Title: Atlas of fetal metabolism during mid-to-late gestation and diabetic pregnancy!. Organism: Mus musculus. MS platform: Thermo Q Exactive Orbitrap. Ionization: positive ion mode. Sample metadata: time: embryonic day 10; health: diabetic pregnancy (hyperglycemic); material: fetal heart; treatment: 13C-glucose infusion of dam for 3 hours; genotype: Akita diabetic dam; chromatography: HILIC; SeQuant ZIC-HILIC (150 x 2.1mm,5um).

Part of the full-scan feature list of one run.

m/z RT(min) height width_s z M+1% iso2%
385.165 1.69 6.3e5 22 - - -
399.144 1.69 6.3e5 14 - - -
417.155 1.69 5.9e5 22 - - -
292.227 1.69 5.8e5 22 - - -
558.422 1.69 5.6e5 16 - - -
288.239 1.69 5.5e5 19 - - -
348.311 1.69 5.4e5 63 - - -
376.342 1.69 5.0e5 69 - - -
404.299 1.69 4.6e5 19 - - -
404.122 1.69 4.6e5 14 - - -
280.284 1.69 4.5e5 22 - - -
311.222 1.69 4.5e5 19 - - -
265.107 1.69 4.2e5 28 - - -
282.314 1.69 4.2e5 22 - - -
430.203 1.69 4.2e5 22 - - -
231.159 1.69 4.2e5 17 - - -
279.159 1.69 4.1e5 31 - - -
368.264 1.69 3.8e5 16 - - -
91.287 1.69 3.6e5 22 - - -
70.065 1.69 3.2e5 27 - - -
257.175 1.69 3.0e5 11 - - -
288.290 1.73 1.2e8 25 1 19 2
419.170 1.73 1.7e7 22 1 26 4
436.197 1.73 9.5e6 19 1 28 -
401.160 1.73 6.0e6 19 1 27 -
251.186 1.73 4.4e6 17 1 13 -
180.160 1.73 1.6e6 17 - - -
249.170 1.73 1.2e6 17 - - -
200.201 1.73 1.2e6 28 - - -
282.332 1.73 1.2e6 36 - - -
304.285 1.73 1.2e6 19 - - -
524.371 1.73 1.1e6 22 1 32 -
266.196 1.73 1.1e6 17 - - -
481.473 1.73 9.7e5 17 - - -
228.196 1.73 9.3e5 22 - - -
207.159 1.73 8.4e5 17 - - -
330.337 1.73 8.1e5 25 - - -
328.248 1.73 8.0e5 22 - - -
332.316 1.73 6.8e5 22 - - -
276.233 1.73 6.8e5 22 - - -
310.238 1.73 6.5e5 22 - - -
426.358 1.73 5.4e5 17 - - -
522.356 1.73 5.4e5 17 - - -
432.238 1.73 4.9e5 25 - - -
239.164 1.73 4.7e5 11 - - -
214.180 1.73 4.5e5 19 - - -
153.091 1.73 3.8e5 25 - - -
202.144 1.73 3.7e5 34 - - -
183.138 1.73 3.6e5 19 - - -
271.190 1.73 3.5e5 17 - - -
272.259 1.73 3.4e5 25 - - -
308.207 1.73 3.2e5 22 - - -
255.196 1.73 3.2e5 25 - - -
269.175 1.73 3.0e5 17 - - -
163.133 1.78 4.8e6 19 - - -
496.340 1.78 3.0e6 19 1 26 -
258.279 1.78 2.7e6 19 1 17 -
400.342 1.78 1.2e6 22 - - -
520.341 1.78 1.1e6 22 1 36 -
279.094 1.78 1.1e6 17 - - -
186.149 1.78 1.0e6 14 - - -
191.128 1.78 8.7e5 14 - - -
288.307 1.78 8.3e5 19 - - -
238.121 1.78 8.2e5 14 - - -
329.316 1.78 8.1e5 17 - - -
109.102 1.78 7.3e5 28 - - -
268.212 1.78 6.6e5 14 - - -
288.344 1.78 6.3e5 19 - - -
255.159 1.78 5.9e5 17 - - -
181.122 1.78 5.8e5 14 - - -
372.311 1.78 5.8e5 22 - - -
123.081 1.78 4.8e5 22 - - -
476.307 1.78 4.7e5 17 - - -
242.510 1.78 4.4e5 25 - - -
199.133 1.78 3.8e5 22 - - -
267.159 1.78 3.6e5 14 - - -
302.269 1.78 3.5e5 25 - - -
169.086 1.78 3.4e5 28 - - -
230.248 1.82 7.0e6 14 1 15 -
360.202 1.82 1.7e6 14 - - -
171.149 1.82 1.4e6 19 - - -
388.254 1.82 7.5e5 14 - - -
115.076 1.82 6.9e5 19 - - -
271.178 1.82 6.7e5 19 - - -
155.107 1.82 6.7e5 28 - - -
288.273 1.82 6.6e5 19 - - -
212.165 1.82 6.5e5 19 - - -
432.281 1.82 5.9e5 11 - - -
435.165 1.82 5.5e5 17 - - -
433.150 1.82 5.4e5 17 - - -
280.137 1.82 5.0e5 33 - - -
324.202 1.82 4.9e5 14 - - -
141.091 1.82 4.8e5 26 - - -
266.160 1.82 4.7e5 11 - - -
229.144 1.82 4.7e5 19 - - -
371.327 1.82 4.3e5 14 - - -
213.149 1.82 4.0e5 28 - - -
452.192 1.82 3.7e5 11 - - -
282.340 1.82 3.5e5 42 - - -
278.160 1.82 3.3e5 17 - - -
